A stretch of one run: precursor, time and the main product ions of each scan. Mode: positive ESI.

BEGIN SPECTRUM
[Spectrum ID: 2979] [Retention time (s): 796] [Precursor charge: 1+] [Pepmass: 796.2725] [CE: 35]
m/e | Intensity
255.063 | 36.2
286.962 | 31.8
454.281 | 31.3
496.475 | 24.8
599.965 | 100.0
604.754 | 25.5
628.279 | 37.5
629.053 | 45.3
646.407 | 40.4
650.555 | 27.9
661.975 | 32.4
760.143 | 87.5
761.041 | 27.8
777.772 | 28.2
END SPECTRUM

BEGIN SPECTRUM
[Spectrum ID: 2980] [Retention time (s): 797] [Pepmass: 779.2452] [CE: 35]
m/e | Intensity
403.924 | 32.0
480.884 | 37.0
576.485 | 24.5
592.004 | 95.7
601.721 | 26.7
603.309 | 100.0
646.367 | 87.9
671.601 | 27.6
688.909 | 31.4
715.197 | 51.5
742.368 | 33.4
745.248 | 23.4
757.314 | 79.0
761.234 | 46.0
END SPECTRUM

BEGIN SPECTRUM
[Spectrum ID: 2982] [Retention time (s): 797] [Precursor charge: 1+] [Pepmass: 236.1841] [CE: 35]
m/e | Intensity
151.072 | 8.9
166.169 | 100.0
221.174 | 4.7
END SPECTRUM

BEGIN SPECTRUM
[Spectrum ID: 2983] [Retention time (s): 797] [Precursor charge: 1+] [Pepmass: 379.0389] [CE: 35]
m/e | Intensity
309.990 | 30.0
310.975 | 100.0
END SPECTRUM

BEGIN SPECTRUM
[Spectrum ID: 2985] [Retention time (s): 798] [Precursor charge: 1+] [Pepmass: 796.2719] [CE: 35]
m/e | Intensity
360.962 | 23.4
364.850 | 56.5
396.416 | 64.8
438.900 | 30.8
454.683 | 15.9
458.315 | 24.9
586.015 | 17.0
620.814 | 28.9
627.097 | 14.5
628.801 | 100.0
646.639 | 64.9
681.104 | 23.8
760.402 | 29.9
778.187 | 31.2
END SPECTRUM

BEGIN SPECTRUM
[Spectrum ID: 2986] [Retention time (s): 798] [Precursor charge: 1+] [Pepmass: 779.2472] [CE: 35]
m/e | Intensity
298.834 | 11.5
310.275 | 42.3
345.043 | 17.7
348.346 | 33.1
376.237 | 53.5
495.141 | 39.1
553.187 | 8.3
592.045 | 16.4
673.546 | 27.2
686.465 | 22.5
734.453 | 10.7
738.210 | 9.2
749.261 | 68.5
761.222 | 100.0
END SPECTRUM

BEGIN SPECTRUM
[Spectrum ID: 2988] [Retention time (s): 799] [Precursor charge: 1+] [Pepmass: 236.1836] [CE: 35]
m/e | Intensity
151.152 | 9.0
166.062 | 100.0
194.947 | 2.8
218.126 | 2.4
221.127 | 2.9
END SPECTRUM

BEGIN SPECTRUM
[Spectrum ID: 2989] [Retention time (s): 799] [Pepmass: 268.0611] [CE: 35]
m/e | Intensity
136.132 | 25.3
202.149 | 14.4
204.045 | 27.9
224.208 | 13.6
227.097 | 52.2
232.978 | 17.1
239.953 | 100.0
244.967 | 14.5
249.168 | 25.9
249.928 | 24.1
250.963 | 32.8
251.931 | 76.6
252.999 | 89.1
258.708 | 21.1
END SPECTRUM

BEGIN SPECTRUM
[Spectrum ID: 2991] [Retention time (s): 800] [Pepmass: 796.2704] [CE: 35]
m/e | Intensity
255.016 | 15.9
299.859 | 16.8
365.002 | 31.8
421.201 | 15.3
434.431 | 22.0
553.629 | 35.5
628.740 | 34.2
667.516 | 25.6
710.361 | 19.9
721.237 | 37.2
742.440 | 41.2
759.740 | 100.0
760.551 | 84.1
773.102 | 21.3
END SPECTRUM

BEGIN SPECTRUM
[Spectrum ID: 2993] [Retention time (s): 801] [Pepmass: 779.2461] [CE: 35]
m/e | Intensity
348.201 | 100.0
411.320 | 30.6
430.157 | 28.4
467.242 | 46.8
530.411 | 38.4
571.476 | 38.9
575.509 | 59.3
620.500 | 73.2
680.744 | 30.9
688.877 | 71.0
699.320 | 49.1
755.227 | 76.7
760.642 | 61.4
761.624 | 37.5
END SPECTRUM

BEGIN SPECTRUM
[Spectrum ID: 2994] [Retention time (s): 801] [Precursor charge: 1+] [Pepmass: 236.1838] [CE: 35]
m/e | Intensity
86.120 | 100.0
151.174 | 3.4
166.151 | 47.6
END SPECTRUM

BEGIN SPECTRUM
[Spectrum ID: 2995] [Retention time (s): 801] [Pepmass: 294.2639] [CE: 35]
m/e | Intensity
173.137 | 2.2
182.080 | 2.4
204.011 | 17.1
249.070 | 100.0
253.024 | 2.3
271.744 | 4.1
275.987 | 6.5
277.137 | 2.7
END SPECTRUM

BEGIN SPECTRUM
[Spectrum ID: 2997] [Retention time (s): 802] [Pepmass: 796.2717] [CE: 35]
m/e | Intensity
269.242 | 37.0
364.844 | 73.3
419.273 | 22.8
438.397 | 44.8
496.759 | 36.2
569.279 | 26.0
660.112 | 26.7
737.771 | 24.1
741.331 | 34.3
742.063 | 28.3
750.334 | 27.1
760.283 | 95.4
760.933 | 100.0
777.828 | 74.0
END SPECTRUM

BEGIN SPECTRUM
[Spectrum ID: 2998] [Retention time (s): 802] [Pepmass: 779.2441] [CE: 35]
m/e | Intensity
282.199 | 18.1
404.340 | 42.5
527.340 | 100.0
559.179 | 42.5
587.614 | 40.5
610.725 | 40.7
617.243 | 35.9
680.755 | 30.3
727.042 | 61.5
742.859 | 58.6
END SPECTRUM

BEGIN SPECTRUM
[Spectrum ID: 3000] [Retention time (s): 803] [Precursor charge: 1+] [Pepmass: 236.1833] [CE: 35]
m/e | Intensity
86.123 | 100.0
151.118 | 3.5
166.089 | 46.1
END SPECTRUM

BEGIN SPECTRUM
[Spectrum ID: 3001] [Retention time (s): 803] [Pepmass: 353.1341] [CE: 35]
m/e | Intensity
155.138 | 4.3
221.222 | 3.9
254.930 | 4.3
262.774 | 6.6
292.996 | 5.9
306.962 | 100.0
308.009 | 26.4
308.934 | 7.2
311.720 | 19.3
317.152 | 16.9
325.089 | 4.9
334.994 | 36.2
337.001 | 26.7
343.959 | 12.4
END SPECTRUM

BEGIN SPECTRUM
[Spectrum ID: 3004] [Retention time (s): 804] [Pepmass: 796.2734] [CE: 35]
m/e | Intensity
323.043 | 22.3
345.986 | 34.1
365.050 | 28.4
438.327 | 33.9
479.974 | 45.0
496.045 | 66.2
598.185 | 36.9
604.233 | 19.1
606.204 | 100.0
628.409 | 39.5
665.956 | 32.0
731.166 | 51.7
760.271 | 94.4
779.841 | 78.4
END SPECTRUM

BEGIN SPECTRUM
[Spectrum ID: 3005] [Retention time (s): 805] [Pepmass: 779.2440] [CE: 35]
m/e | Intensity
445.357 | 41.4
455.328 | 85.8
501.039 | 89.0
512.182 | 9.3
519.045 | 34.1
577.362 | 20.7
621.055 | 15.6
623.006 | 35.3
629.061 | 15.8
639.837 | 28.2
656.252 | 22.7
665.266 | 42.3
728.988 | 100.0
732.846 | 23.6
END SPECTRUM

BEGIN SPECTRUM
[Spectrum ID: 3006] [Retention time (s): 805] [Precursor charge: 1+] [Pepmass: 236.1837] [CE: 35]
m/e | Intensity
86.114 | 100.0
87.112 | 62.9
151.087 | 4.3
166.164 | 46.7
221.206 | 2.2
END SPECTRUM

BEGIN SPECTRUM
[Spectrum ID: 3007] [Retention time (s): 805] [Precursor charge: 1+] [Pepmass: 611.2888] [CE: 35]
m/e | Intensity
195.058 | 13.7
366.330 | 12.8
368.226 | 7.5
369.196 | 9.7
397.365 | 47.8
398.280 | 100.0
399.267 | 17.4
436.327 | 7.0
437.153 | 12.1
448.249 | 47.7
449.243 | 94.9
450.258 | 18.8
578.220 | 34.4
579.334 | 9.7
END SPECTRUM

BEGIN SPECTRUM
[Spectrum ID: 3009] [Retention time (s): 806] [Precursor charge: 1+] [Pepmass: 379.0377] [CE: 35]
m/e | Intensity
309.976 | 31.2
310.967 | 100.0
END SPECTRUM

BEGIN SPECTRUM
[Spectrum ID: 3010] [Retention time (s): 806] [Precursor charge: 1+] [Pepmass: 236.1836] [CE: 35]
m/e | Intensity
86.107 | 100.0
87.112 | 54.5
151.161 | 3.8
166.165 | 46.9
221.216 | 2.1
END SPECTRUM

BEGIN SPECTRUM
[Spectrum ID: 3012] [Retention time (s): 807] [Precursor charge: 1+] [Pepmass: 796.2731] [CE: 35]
m/e | Intensity
362.236 | 13.0
364.838 | 25.6
397.029 | 18.2
438.724 | 14.8
496.589 | 11.8
610.482 | 19.4
623.833 | 17.7
626.347 | 42.4
628.328 | 100.0
662.716 | 12.1
663.488 | 32.4
750.013 | 12.9
755.984 | 16.8
760.544 | 21.0
END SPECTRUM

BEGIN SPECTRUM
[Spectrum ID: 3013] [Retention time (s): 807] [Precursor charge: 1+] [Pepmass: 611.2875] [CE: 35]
m/e | Intensity
195.072 | 12.5
236.189 | 6.4
366.203 | 11.1
369.282 | 9.2
397.252 | 42.2
398.263 | 100.0
399.267 | 14.6
436.155 | 7.5
437.135 | 11.6
448.200 | 40.9
449.229 | 93.7
450.285 | 17.3
578.296 | 31.0
579.363 | 7.2
END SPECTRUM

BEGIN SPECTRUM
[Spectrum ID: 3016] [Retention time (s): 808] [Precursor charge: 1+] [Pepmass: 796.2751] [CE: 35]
m/e | Intensity
300.289 | 28.2
396.841 | 70.8
434.019 | 24.5
436.823 | 33.3
439.054 | 23.9
460.679 | 43.1
570.837 | 58.4
627.822 | 77.4
628.786 | 100.0
634.103 | 28.9
646.154 | 59.7
647.873 | 46.7
711.435 | 28.2
786.606 | 42.3
END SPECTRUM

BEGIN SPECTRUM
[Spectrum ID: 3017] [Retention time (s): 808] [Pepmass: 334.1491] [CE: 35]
m/e | Intensity
137.149 | 58.0
170.145 | 3.1
172.112 | 3.3
223.034 | 3.4
263.131 | 5.5
276.028 | 100.0
280.965 | 85.3
288.167 | 7.8
289.185 | 4.6
290.161 | 3.4
292.979 | 7.6
303.077 | 3.6
316.097 | 30.0
324.832 | 11.3
END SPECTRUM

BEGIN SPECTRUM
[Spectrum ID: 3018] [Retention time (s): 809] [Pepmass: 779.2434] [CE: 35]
m/e | Intensity
339.209 | 29.0
349.381 | 47.4
436.856 | 20.1
445.092 | 24.4
447.367 | 18.8
480.494 | 22.9
554.210 | 43.5
588.976 | 29.3
626.196 | 69.6
629.641 | 100.0
632.176 | 43.5
681.185 | 29.3
738.856 | 51.4
762.620 | 26.4
END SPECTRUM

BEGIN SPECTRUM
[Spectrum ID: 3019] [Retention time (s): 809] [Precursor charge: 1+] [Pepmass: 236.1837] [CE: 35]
m/e | Intensity
151.155 | 5.8
166.120 | 100.0
180.198 | 2.6
193.984 | 2.9
195.084 | 2.9
218.230 | 2.4
220.887 | 4.6
END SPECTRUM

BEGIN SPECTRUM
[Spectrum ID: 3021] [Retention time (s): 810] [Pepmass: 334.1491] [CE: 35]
m/e | Intensity
137.104 | 59.5
201.002 | 4.5
245.132 | 7.8
262.865 | 4.2
276.049 | 89.4
280.917 | 100.0
287.257 | 5.9
288.179 | 10.0
292.929 | 9.2
298.107 | 7.7
315.957 | 16.2
316.993 | 5.8
319.006 | 3.6
324.915 | 4.3
END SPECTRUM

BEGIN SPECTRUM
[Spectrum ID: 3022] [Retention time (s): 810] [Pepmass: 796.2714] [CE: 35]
m/e | Intensity
306.955 | 24.6
322.833 | 23.2
418.351 | 26.0
420.900 | 13.5
479.294 | 19.2
496.511 | 14.0
552.760 | 25.0
605.980 | 15.5
628.558 | 31.8
630.351 | 14.6
637.502 | 21.8
730.908 | 17.2
758.644 | 43.5
760.511 | 100.0
END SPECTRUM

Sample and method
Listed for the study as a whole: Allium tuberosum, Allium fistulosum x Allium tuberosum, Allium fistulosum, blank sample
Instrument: LTQ-FT (Thermo Fisher Scientific)
Sample: tissue: leaf; cultivar: Nakamidori; organism: Allium fistulosum x Allium tuberosum
Study: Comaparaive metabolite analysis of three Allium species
